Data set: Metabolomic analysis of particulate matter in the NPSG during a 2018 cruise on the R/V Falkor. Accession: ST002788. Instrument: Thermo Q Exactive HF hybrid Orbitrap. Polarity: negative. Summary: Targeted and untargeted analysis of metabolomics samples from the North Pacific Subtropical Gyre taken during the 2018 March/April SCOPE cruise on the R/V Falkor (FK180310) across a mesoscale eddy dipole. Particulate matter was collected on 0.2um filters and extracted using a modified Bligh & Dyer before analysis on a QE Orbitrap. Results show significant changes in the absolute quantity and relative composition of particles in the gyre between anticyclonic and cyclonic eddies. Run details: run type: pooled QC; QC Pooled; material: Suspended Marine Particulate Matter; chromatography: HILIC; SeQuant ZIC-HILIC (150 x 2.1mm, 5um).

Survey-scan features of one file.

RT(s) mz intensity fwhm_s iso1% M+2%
478 107.024 1.7e5 34 - -
478 144.056 1.7e5 17 - -
478 198.078 1.5e5 15 - -
478 213.089 9.6e4 5 - -
479 165.019 1.1e5 12 - -
479 291.145 9.8e4 26 - -
480 96.911 4.3e5 18 - -
480 215.782 1.8e5 14 - -
480 201.858 1.1e5 14 - -
480 227.129 1.0e5 7 - -
480 262.730 9.3e4 8 - -
481 92.024 4.2e5 21 - -
481 65.997 2.7e5 21 - -
481 65.013 2.3e5 26 - -
481 124.051 2.2e5 5 - -
481 265.738 1.4e5 8 - -
481 108.019 1.3e5 22 - -
481 137.035 1.1e5 16 - -
481 146.072 1.0e5 6 - -
481 257.103 9.6e4 33 - -
481 219.124 9.0e4 6 - -
482 167.836 2.5e5 27 - -
482 61.027 2.2e5 26 - -
482 131.889 2.2e5 5 - -
483 115.075 3.4e5 31 - -
483 114.019 1.3e5 28 - -
484 60.870 3.8e5 8 - -
484 166.927 1.5e5 15 - -
484 374.869 1.5e5 19 - -
484 110.934 1.4e5 14 - -
484 61.009 1.2e5 26 - -
484 74.024 1.2e5 28 - -
484 99.019 1.0e5 24 - -
484 138.066 9.6e4 6 - -
484 330.862 9.0e4 13 - -
485 222.784 3.9e5 21 - -
485 356.859 9.9e4 19 - -
485 199.860 9.2e4 14 - -
486 193.072 9.6e4 19 - -
486 156.873 1.5e5 27 - -
486 358.856 1.3e5 21 - -
487 74.961 7.2e5 4 - -
487 96.921 5.4e5 4 - -
487 138.875 4.8e5 25 - -
487 100.985 4.7e5 5 - -
487 60.967 4.6e5 14 - -
487 76.958 4.5e5 5 - -
487 136.877 4.1e5 20 - -
487 80.011 3.6e5 4 - -
487 61.017 2.1e5 14 - -
487 140.872 1.5e5 15 - -
487 150.918 1.3e5 14 - -
487 293.176 1.1e5 23 - -
488 117.055 1.0e5 27 - -
489 60.870 4.0e5 8 - -
490 178.833 5.1e5 26 - -
490 93.960 2.0e5 47 - -
490 171.831 1.5e5 30 - -
490 152.947 1.2e5 32 - -
490 96.008 1.2e5 31 - -
490 229.108 9.2e4 31 - -
491 131.035 2.0e5 9 - -
491 376.867 1.3e5 20 - -
491 217.792 1.2e5 19 - -
491 157.086 1.1e5 10 - -
493 108.936 3.9e5 55 - -
493 170.833 1.3e5 22 - -
493 154.875 1.3e5 28 - -
495 175.840 5.0e5 21 - -
495 208.934 4.8e5 34 - -
495 169.833 2.8e5 36 - -
495 150.950 1.9e5 36 - -
495 314.710 1.2e5 12 - -
495 266.765 9.8e4 12 - -
495 61.017 4.0e5 11 - -
495 131.035 3.8e5 4 - -
495 130.040 3.5e5 5 - -
495 171.067 3.5e5 5 - -
495 118.040 3.1e5 5 - -
495 133.051 2.8e5 4 - -
495 163.062 2.3e5 4 - -
495 210.931 2.1e5 31 - -
495 268.762 1.9e5 16 - -
495 147.067 1.9e5 4 - -
495 122.035 1.8e5 12 - -
495 172.062 1.7e5 4 - -
495 162.067 1.7e5 28 - -
495 198.078 1.6e5 4 - -
495 93.008 1.6e5 31 - -
495 90.009 1.5e5 5 - -
496 120.056 3.6e5 5 - -
496 91.029 3.3e5 11 - -
496 157.051 3.3e5 5 - -
496 121.051 3.2e5 5 - -
496 186.078 1.8e5 5 - -
496 270.760 1.8e5 17 - -
496 155.001 1.6e5 58 - -
496 144.056 1.4e5 5 - -
496 172.830 1.0e5 21 - -
496 125.035 9.3e4 28 - -
497 60.983 6.0e5 18 - -
497 257.939 1.5e5 5 - -
497 227.455 9.5e4 5 - -
497 316.707 9.0e4 14 - -
498 336.899 1.0e5 9 - -
498 272.757 1.0e5 21 - -
499 61.001 4.4e5 8 - -
499 114.935 2.2e5 15 - -
499 313.909 1.3e5 30 - -
500 61.027 1.1e5 11 - -
502 136.862 4.9e5 40 - -
502 346.872 2.0e5 5 - -
502 348.870 1.8e5 7 - -
502 286.913 1.7e5 40 - -
502 158.845 1.3e5 9 - -
502 170.881 9.2e4 39 - -
503 94.956 5.7e5 50 - -
503 61.001 5.1e5 23 - -
503 232.925 1.7e5 24 - -
503 204.849 1.5e5 63 - -
504 222.815 1.8e5 27 - -
504 225.813 1.1e5 20 - -
505 133.051 3.6e5 4 - -
505 130.040 2.7e5 8 - -
505 148.051 2.5e5 6 - -
505 163.062 2.3e5 4 - -
505 186.078 2.2e5 4 - -
505 90.009 1.8e5 6 - -
505 93.008 1.7e5 6 - -
505 66.009 1.2e5 8 - -
505 149.046 1.1e5 8 - -
505 198.078 1.1e5 8 - -
505 133.040 9.8e4 6 - -
505 119.024 9.2e4 8 - -
505 116.024 8.9e4 23 - -
505 224.812 3.4e5 24 - -
507 312.909 5.4e5 32 - -
507 226.809 2.9e5 25 - -
507 190.877 1.7e5 40 - -
507 214.859 1.3e5 33 - -
507 61.017 1.3e5 6 - -
507 186.891 1.2e5 41 - -
507 330.920 3.6e5 34 - -
507 61.017 3.2e5 12 - -
507 188.879 3.1e5 42 - -
507 170.913 2.4e5 40 - -
507 228.806 1.3e5 22 - -
507 276.932 1.0e5 39 - -
507 307.140 9.0e4 38 - -
508 186.882 2.4e5 41 - -
508 91.029 2.0e5 25 - -
508 96.953 1.2e5 33 - -
508 227.454 9.3e4 24 - -
509 60.967 3.8e5 11 - -
509 311.913 1.4e5 32 - -
509 208.843 1.3e5 60 - -
509 184.894 1.3e5 30 - -
510 258.921 2.9e5 38 - -
510 314.906 2.3e5 31 - -
510 206.846 2.1e5 57 - -
510 187.097 2.0e5 38 - -
510 212.862 1.3e5 40 - -
510 61.027 9.1e4 17 - -
511 332.917 1.6e5 31 - -
511 61.004 8.9e4 7 - -
512 198.954 4.8e5 55 - -
512 197.958 1.6e5 22 - -
512 117.018 1.5e5 19 - -
513 194.804 1.7e5 43 - -
513 60.967 1.2e5 6 - -
513 331.920 1.1e5 31 - -
514 252.942 1.9e5 33 - -
514 112.985 1.6e5 36 - -
516 60.983 3.4e5 9 - -
516 244.083 1.4e5 24 - -
516 329.923 1.1e5 15 - -
518 111.926 5.4e5 55 - -
518 168.916 2.4e5 44 - -
519 190.816 8.9e4 29 - -
521 217.048 2.5e5 20 - -
521 196.801 1.1e5 49 - -
522 60.983 2.7e5 5 - -
522 125.945 1.0e5 10 - -
523 246.057 1.4e5 54 - -
524 112.998 1.2e5 73 - -
525 289.070 1.4e5 24 - -
529 131.035 2.3e5 12 - -
529 60.983 2.1e5 15 - -
529 66.009 1.2e5 5 - -
530 128.899 5.7e5 47 - -
535 74.939 4.0e5 15 - -
537 66.009 1.0e5 5 - -
540 61.995 7.2e5 4 - -
542 125.899 1.1e5 30 - -
544 114.935 1.3e5 17 - -
546 123.901 2.4e5 45 - -
549 136.880 1.5e5 55 - -
552 167.020 1.0e5 16 - -
552 569.995 9.6e4 20 - -
553 785.004 1.3e5 20 - -
